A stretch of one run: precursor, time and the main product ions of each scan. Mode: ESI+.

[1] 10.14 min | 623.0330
- High, > 50 %: 540.007, 623.034
- Mid, 15–50 %: 393.972, 455.984, 475.996, 477.991, 558.015
- Low, ≤ 15 %: 289.941, 309.947, 311.947, 329.963, 331.954, 351.961, 373.963, 413.978, 415.974, 416.960, 457.985, 541.010, 559.019

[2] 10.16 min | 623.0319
- High, > 50 %: 540.005, 623.033
- Mid, 15–50 %: 393.970, 413.971, 415.972, 455.988, 475.992, 477.987, 558.019
- Low, ≤ 15 %: 274.937, 287.943, 289.940, 329.956, 331.954, 351.957, 353.952, 373.971, 395.962, 457.979, 476.997, 478.982, 541.004

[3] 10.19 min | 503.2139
- High, > 50 %: 229.098
- Mid, 15–50 %: 183.091, 184.076, 230.100
- Low, ≤ 15 %: 130.066, 156.080, 185.081, 188.072, 199.107, 231.112, 237.047, 257.093, 501.373

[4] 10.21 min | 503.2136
- High, > 50 %: 229.096
- Mid, 15–50 %: 183.091, 184.075
- Low, ≤ 15 %: 130.068, 156.078, 185.079, 185.107, 188.069, 199.110, 230.099, 237.049, 257.093, 461.276, 485.313, 501.372

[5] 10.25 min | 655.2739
- High, > 50 %: 655.277
- Low, ≤ 15 %: 145.100, 185.103, 188.068, 198.115, 204.108, 213.154, 227.128, 244.125, 255.096, 309.061, 309.282, 310.196, 310.278, 438.152, 512.249, 539.286, 637.210, 653.270, 653.321

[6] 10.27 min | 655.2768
- High, > 50 %: 655.278
- Mid, 15–50 %: 244.129
- Low, ≤ 15 %: 116.974, 117.058, 120.096, 145.103, 153.130, 214.027, 225.180, 245.128, 259.026, 280.091, 308.094, 309.273, 323.143, 325.168, 328.004, 403.036, 441.146, 476.146, 596.269, 653.168

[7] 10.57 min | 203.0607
- High, > 50 %: 203.063
- Mid, 15–50 %: 188.039
- Low, ≤ 15 %: 116.038, 119.056, 135.066, 145.076, 149.985, 158.115, 163.029, 163.086, 164.030, 164.086, 171.088, 201.113

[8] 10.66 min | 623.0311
- High, > 50 %: 540.005, 623.033
- Mid, 15–50 %: 455.990, 475.991, 477.990, 558.018
- Low, ≤ 15 %: 245.932, 247.928, 247.991, 289.943, 290.929, 292.919, 329.960, 331.952, 338.336, 351.959, 393.974, 413.977, 415.971, 457.986, 541.009, 559.022

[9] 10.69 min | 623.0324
- High, > 50 %: 540.008, 623.034
- Mid, 15–50 %: 415.975, 477.987, 558.017
- Low, ≤ 15 %: 229.091, 247.933, 289.945, 291.940, 329.959, 331.957, 352.946, 353.953, 391.990, 393.971, 413.978, 455.985, 457.981, 475.998, 541.007, 559.021, 621.413

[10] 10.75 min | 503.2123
- High, > 50 %: 184.075, 229.096
- Mid, 15–50 %: 230.095
- Low, ≤ 15 %: 130.067, 146.060, 156.076, 159.093, 183.093, 185.080, 188.072, 199.111, 231.107, 257.091, 501.331, 501.374

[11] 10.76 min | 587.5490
- High, > 50 %: 587.550
- Low, ≤ 15 %: 131.015, 133.056, 169.096, 173.091, 235.131, 247.128, 257.050, 261.044, 278.997, 313.184, 335.131, 359.087, 427.202, 429.121, 437.168, 451.200, 551.048

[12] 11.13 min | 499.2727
- High, > 50 %: 499.273
- Mid, 15–50 %: 229.096
- Low, ≤ 15 %: 115.989, 131.009, 132.099, 155.061, 176.071, 183.081, 184.078, 222.053, 226.953, 235.109, 265.138, 267.008, 282.076, 287.071, 299.348, 351.130, 497.199

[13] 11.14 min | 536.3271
- High, > 50 %: 282.278
- Mid, 15–50 %: 253.041, 281.294, 283.287, 299.305, 309.102, 365.164, 366.167, 499.276
- Low, ≤ 15 %: 120.082, 147.114, 176.071, 254.046, 271.053, 272.051, 310.108, 328.121, 367.168, 421.234, 461.279, 489.258, 490.270

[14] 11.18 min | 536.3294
- High, > 50 %: 282.277
- Mid, 15–50 %: 253.044, 309.100, 365.165
- Low, ≤ 15 %: 281.287, 283.278, 299.310, 366.169, 392.216, 421.228, 461.273, 489.270, 490.269, 499.277

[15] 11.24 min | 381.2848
- High, > 50 %: 291.167, 336.225, 381.282
- Mid, 15–50 %: 225.156, 234.111, 279.172
- Low, ≤ 15 %: 112.077, 126.090, 178.076, 178.094, 180.101, 206.109, 207.031, 220.147, 236.131, 263.173, 265.160, 292.174, 293.186, 318.213, 337.233, 379.298

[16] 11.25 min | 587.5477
- High, > 50 %: 587.549
- Low, ≤ 15 %: 95.084, 139.058, 164.994, 171.082, 177.026, 189.050, 191.996, 211.070, 212.064, 266.138, 285.983, 318.032, 416.155, 453.026, 478.181, 585.185

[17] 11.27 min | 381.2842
- High, > 50 %: 291.170, 336.226, 381.285
- Mid, 15–50 %: 178.120, 180.100, 225.159, 234.113, 279.169
- Low, ≤ 15 %: 112.077, 126.091, 164.995, 166.087, 177.049, 178.090, 206.112, 224.088, 263.136, 292.168, 295.205, 322.211, 323.164, 337.227

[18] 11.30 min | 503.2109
- High, > 50 %: 184.074, 229.099
- Mid, 15–50 %: 183.089, 230.099
- Low, ≤ 15 %: 121.998, 130.062, 159.061, 168.092, 176.065, 185.081, 190.049, 199.107, 211.088, 229.148, 247.133, 255.148, 257.086, 283.139, 370.092, 437.205, 500.288, 501.386

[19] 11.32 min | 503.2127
- High, > 50 %: 229.094
- Mid, 15–50 %: 183.092, 184.075, 185.079, 230.098
- Low, ≤ 15 %: 130.067, 146.063, 156.084, 176.059, 189.079, 231.106, 257.091, 265.129, 283.138, 385.169, 437.192, 501.336

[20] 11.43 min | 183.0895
- High, > 50 %: 183.090
- Low, ≤ 15 %: 99.058, 115.049, 116.971, 140.070, 142.065, 146.063, 147.095, 168.067

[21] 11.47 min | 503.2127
- High, > 50 %: 184.075, 229.097
- Mid, 15–50 %: 183.091
- Low, ≤ 15 %: 128.063, 130.066, 135.117, 146.059, 154.089, 156.081, 159.095, 175.018, 176.067, 185.073, 188.069, 189.107, 230.102, 231.105, 257.092, 302.137, 362.196, 448.193, 501.430

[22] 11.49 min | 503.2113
- High, > 50 %: 184.075, 229.098
- Mid, 15–50 %: 183.091, 230.098
- Low, ≤ 15 %: 109.037, 110.066, 129.069, 141.124, 162.020, 162.056, 176.062, 180.956, 188.071, 210.047, 255.152, 257.047, 257.091, 311.150, 367.212, 384.175, 437.190, 455.214

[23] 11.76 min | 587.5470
- High, > 50 %: 587.548
- Low, ≤ 15 %: 116.992, 175.032, 275.116, 298.055, 307.161, 323.060, 344.135, 361.069, 393.232, 436.937, 584.203

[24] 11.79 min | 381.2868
- High, > 50 %: 291.167, 381.286
- Mid, 15–50 %: 112.074, 178.083, 180.099, 234.111, 263.142, 279.166, 336.227, 337.233
- Low, ≤ 15 %: 126.094, 127.096, 175.038, 184.977, 224.111, 226.162, 264.131, 292.176, 293.180, 337.203, 338.201, 339.174

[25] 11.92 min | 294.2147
- High, > 50 %: 249.159
- Mid, 15–50 %: 125.068, 191.118, 221.164, 247.142, 294.214
- Low, ≤ 15 %: 105.068, 115.968, 137.073, 162.089, 164.085, 174.096, 180.101, 193.128, 194.079, 208.021, 218.008, 237.120, 239.145, 250.162, 251.137, 292.198

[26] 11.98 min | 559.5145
- High, > 50 %: 559.517
- Low, ≤ 15 %: 149.963, 158.965, 162.048, 175.035, 176.041, 176.067, 217.036, 269.081, 274.110, 292.118, 300.036, 300.134, 356.020, 399.183, 400.234, 413.101, 427.048, 469.230, 501.321, 513.162, 523.147

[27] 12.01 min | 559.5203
- High, > 50 %: 559.514
- Low, ≤ 15 %: 189.087, 233.071, 237.131, 263.142, 293.089, 321.119, 339.029, 374.027, 414.133, 468.237, 484.256

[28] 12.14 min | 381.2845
- High, > 50 %: 291.172, 381.284
- Mid, 15–50 %: 126.092, 175.032, 234.110, 336.227, 337.228
- Low, ≤ 15 %: 112.076, 157.133, 178.086, 180.099, 225.158, 236.125, 250.146, 253.098, 263.135, 279.173, 292.171, 322.213, 335.187, 336.189, 379.272

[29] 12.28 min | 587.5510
- High, > 50 %: 587.545
- Mid, 15–50 %: 175.033, 437.192
- Low, ≤ 15 %: 131.008, 158.018, 176.068, 193.080, 205.050, 210.052, 250.042, 329.120, 336.235, 397.178, 398.164, 438.196

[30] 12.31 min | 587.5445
- High, > 50 %: 587.543
- Mid, 15–50 %: 175.034
- Low, ≤ 15 %: 131.102, 173.092, 214.967, 267.104, 283.113, 322.064, 324.037, 350.214, 394.148, 427.170, 453.219, 458.267, 584.243, 585.260

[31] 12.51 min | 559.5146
- High, > 50 %: 559.515
- Mid, 15–50 %: 175.034
- Low, ≤ 15 %: 229.154, 243.142, 255.073, 277.089, 292.079, 326.106, 328.104, 345.121, 374.110, 387.127, 390.073, 414.083, 502.456, 504.111, 512.246, 556.369, 557.200, 557.504

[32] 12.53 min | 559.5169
- High, > 50 %: 559.513
- Mid, 15–50 %: 175.035
- Low, ≤ 15 %: 111.092, 162.046, 170.027, 223.095, 274.085, 287.127, 288.079, 403.097, 421.119, 430.007, 514.241, 523.165

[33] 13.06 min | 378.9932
- High, > 50 %: 175.034
- Low, ≤ 15 %: 133.039, 146.996, 174.009, 176.069, 177.008, 177.031, 177.048, 188.070, 196.123, 225.125, 236.117, 237.120, 238.119, 245.076, 279.037, 279.092, 317.165, 336.161, 336.212, 377.174

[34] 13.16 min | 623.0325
- High, > 50 %: 540.006, 623.032
- Mid, 15–50 %: 393.969, 415.972, 455.988, 475.991, 477.990, 558.018
- Low, ≤ 15 %: 186.125, 204.974, 287.946, 291.937, 331.952, 351.956, 395.966, 413.978, 457.980, 541.007

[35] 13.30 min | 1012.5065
- High, > 50 %: 245.114, 274.092
- Mid, 15–50 %: 167.033, 292.098, 583.329, 827.438
- Low, ≤ 15 %: 186.078, 204.088, 215.049, 215.140, 244.120, 246.114, 256.081, 275.102, 344.179, 366.140, 428.209, 440.247, 495.177, 690.247, 817.412, 1010.417

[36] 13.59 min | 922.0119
- High, > 50 %: 922.010
- Low, ≤ 15 %: 138.055, 167.036, 180.129, 187.102, 193.076, 205.049, 211.142, 215.139, 230.109, 284.118, 292.105, 298.183, 425.803, 427.188, 478.240, 542.187, 566.964, 644.029, 651.306, 702.614, 831.321

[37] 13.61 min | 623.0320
- High, > 50 %: 540.005, 623.032
- Mid, 15–50 %: 393.968, 413.977, 455.989, 475.996, 477.988, 558.018
- Low, ≤ 15 %: 269.939, 287.947, 289.943, 331.955, 351.958, 353.956, 373.962, 395.963, 415.974, 457.985, 478.987, 541.011

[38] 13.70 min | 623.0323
- High, > 50 %: 540.007, 623.031
- Mid, 15–50 %: 393.970, 415.973, 455.987, 475.993, 477.989, 558.016
- Low, ≤ 15 %: 125.991, 289.943, 291.937, 329.959, 331.954, 351.959, 352.945, 353.957, 395.969, 413.975, 457.984, 478.983, 541.010

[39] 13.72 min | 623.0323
- High, > 50 %: 540.007, 623.032
- Mid, 15–50 %: 393.970, 413.975, 415.972, 455.987, 475.993, 477.989, 558.015
- Low, ≤ 15 %: 287.946, 289.939, 311.949, 329.955, 331.954, 351.960, 352.943, 353.954, 395.967, 457.986, 478.982, 541.008, 559.017

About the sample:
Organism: Staphylococcus aureus
Mass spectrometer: maXis
Treatment: monoculture
Material: culture supernatant XAD16 extract
Method: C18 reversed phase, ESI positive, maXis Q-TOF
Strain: JE2
Medium: BHI liquid medium
Setting: anaerobic culture
Project: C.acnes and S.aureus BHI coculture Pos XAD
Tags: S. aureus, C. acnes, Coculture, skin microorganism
